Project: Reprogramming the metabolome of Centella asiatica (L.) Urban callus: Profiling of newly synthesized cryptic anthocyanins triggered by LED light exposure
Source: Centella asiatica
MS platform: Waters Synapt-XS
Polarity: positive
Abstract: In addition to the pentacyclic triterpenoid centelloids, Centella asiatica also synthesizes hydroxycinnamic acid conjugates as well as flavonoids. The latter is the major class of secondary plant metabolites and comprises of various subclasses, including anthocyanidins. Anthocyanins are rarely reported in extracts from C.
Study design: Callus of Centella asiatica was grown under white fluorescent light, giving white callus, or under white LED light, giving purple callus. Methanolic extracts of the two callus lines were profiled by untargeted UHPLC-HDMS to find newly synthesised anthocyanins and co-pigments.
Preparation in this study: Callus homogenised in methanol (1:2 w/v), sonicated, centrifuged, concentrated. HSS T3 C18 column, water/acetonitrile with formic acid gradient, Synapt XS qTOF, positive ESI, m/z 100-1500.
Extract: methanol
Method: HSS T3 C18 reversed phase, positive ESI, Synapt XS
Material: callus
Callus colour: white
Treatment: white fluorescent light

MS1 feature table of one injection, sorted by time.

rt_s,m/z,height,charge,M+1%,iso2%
451,224.150,3.4e2,-,-,-
451,441.276,3.3e2,-,-,-
451,784.235,2.2e2,-,-,-
451,200.003,2.4e2,-,-,-
451,247.192,2.1e2,-,-,-
451,354.319,2.4e2,-,-,-
451,195.131,2.4e2,-,-,-
451,171.116,2.0e2,-,-,-
451,389.180,2.0e2,-,-,-
451,367.195,2.1e2,-,-,-
452,191.010,2.7e2,-,-,-
452,324.222,2.7e2,-,-,-
453,263.163,2.6e2,-,-,-
453,200.008,4.2e2,-,-,-
453,493.183,2.4e2,-,-,-
453,324.215,2.2e2,-,-,-
453,449.147,2.3e2,-,-,-
453,493.168,2.0e2,-,-,-
454,440.164,2.4e2,1,47,-
454,171.118,2.0e2,-,-,-
454,337.120,3.7e2,-,-,-
454,280.116,2.6e2,-,-,-
454,473.153,4.4e2,1,28,-
454,288.182,2.0e2,-,-,-
455,493.180,4.3e2,1,40,-
455,158.976,2.1e2,-,-,-
455,301.095,2.0e2,-,-,-
456,224.147,2.8e2,-,-,-
456,263.163,4.3e2,-,-,-
456,191.010,2.2e2,-,-,-
456,171.114,2.0e2,-,-,-
457,422.245,3.5e2,1,33,-
457,405.198,2.0e2,-,-,-
458,405.190,2.7e2,-,-,-
458,409.151,4.5e2,-,-,-
458,354.317,2.5e2,-,-,-
459,224.150,3.6e2,-,-,-
459,171.165,2.9e2,-,-,-
459,194.137,2.7e2,-,-,-
459,280.125,3.3e2,-,-,-
